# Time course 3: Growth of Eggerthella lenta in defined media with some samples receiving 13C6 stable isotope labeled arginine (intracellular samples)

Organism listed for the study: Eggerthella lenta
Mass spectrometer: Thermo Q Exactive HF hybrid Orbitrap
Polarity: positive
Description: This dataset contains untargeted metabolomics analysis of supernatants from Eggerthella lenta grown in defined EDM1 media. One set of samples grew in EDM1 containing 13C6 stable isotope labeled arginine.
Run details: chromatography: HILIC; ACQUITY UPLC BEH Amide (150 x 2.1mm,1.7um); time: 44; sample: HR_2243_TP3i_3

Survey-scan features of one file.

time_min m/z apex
3.47 214.0650 1.0e5
3.47 214.0532 7.3e4
3.47 206.0669 5.0e4
3.48 77.0390 5.8e5
3.48 300.1991 3.3e5
3.48 141.9535 1.9e5
3.48 96.9611 1.0e5
3.48 359.2367 1.0e5
3.48 183.9847 9.8e4
3.48 172.1528 8.7e4
3.48 599.3905 7.7e4
3.48 196.2217 7.7e4
3.48 144.9889 7.3e4
3.48 196.1524 5.6e4
3.48 152.0475 5.1e4
3.48 464.7233 5.0e4
3.48 238.1234 4.7e4
3.48 178.0355 4.6e4
3.48 431.8241 4.6e4
3.48 158.0813 4.4e4
3.49 320.8842 4.7e4
3.50 92.0370 3.0e5
3.50 140.9667 4.4e4
3.51 197.1676 1.1e5
3.54 144.9755 6.2e4
3.54 234.1152 4.5e4
3.55 214.0500 6.8e4
3.56 214.0325 3.1e5
3.56 196.1561 1.0e5
3.56 213.2083 9.0e4
3.56 196.1191 7.8e4
3.56 182.9396 7.4e4
3.56 141.9275 6.9e4
3.56 230.2476 5.0e4
3.58 215.1049 1.1e5
3.58 198.1961 9.1e4
3.59 183.9848 8.1e4
3.59 182.9977 5.5e4
3.60 98.5121 7.4e5
3.61 88.1122 3.6e5
3.61 183.0020 5.4e4
3.62 214.0566 9.0e4
3.62 213.9747 4.7e4
3.62 158.0347 4.4e4
3.62 156.1385 2.6e5
3.62 214.0639 1.2e5
3.62 214.1188 1.2e5
3.62 196.2188 6.3e4
3.62 99.0137 4.6e4
3.64 150.0551 5.3e4
3.64 253.1915 1.4e5
3.66 214.0705 2.8e5
3.66 214.1364 4.5e4
3.67 137.1075 7.7e4
3.67 394.3528 4.9e4
3.67 316.2121 4.8e4
3.68 196.1526 7.2e4
3.68 110.5219 4.5e4
3.71 182.9981 6.4e4
3.71 214.9776 6.2e4
3.71 213.2073 5.8e4
3.73 182.9763 1.4e5
3.73 197.1677 1.0e5
3.73 214.1223 8.6e4
3.74 198.1769 2.7e5
3.74 187.1267 2.1e5
3.74 213.9801 1.8e5
3.74 142.0040 1.7e5
3.74 99.0554 4.9e4
3.74 77.9989 4.8e4
3.75 77.0390 5.8e5
3.75 115.9642 1.1e5
3.75 255.0062 8.7e4
3.75 99.0138 6.5e4
3.75 214.2044 5.0e4
3.75 218.0912 4.8e4
3.76 196.1835 9.4e4
3.76 99.9692 5.3e4
3.76 185.1655 4.4e4
3.77 100.5101 9.1e4
3.77 141.9272 6.6e4
3.79 214.0298 2.4e5
3.79 359.9104 8.1e4
3.79 184.9895 6.5e4
3.79 196.1173 5.6e4
3.81 214.0490 5.5e4
3.83 140.9668 5.6e4
3.83 201.9763 5.2e4
3.84 320.2796 5.7e4
3.84 61.0399 6.1e5
3.84 60.0446 4.7e5
3.84 70.0653 3.4e5
3.84 182.9764 1.5e5
3.84 243.2075 1.4e5
3.84 196.1868 6.5e4
3.84 119.0856 6.2e4
3.85 77.0390 5.9e5
3.85 88.0758 4.0e5
3.85 148.1122 8.6e4
3.85 214.0604 8.4e4
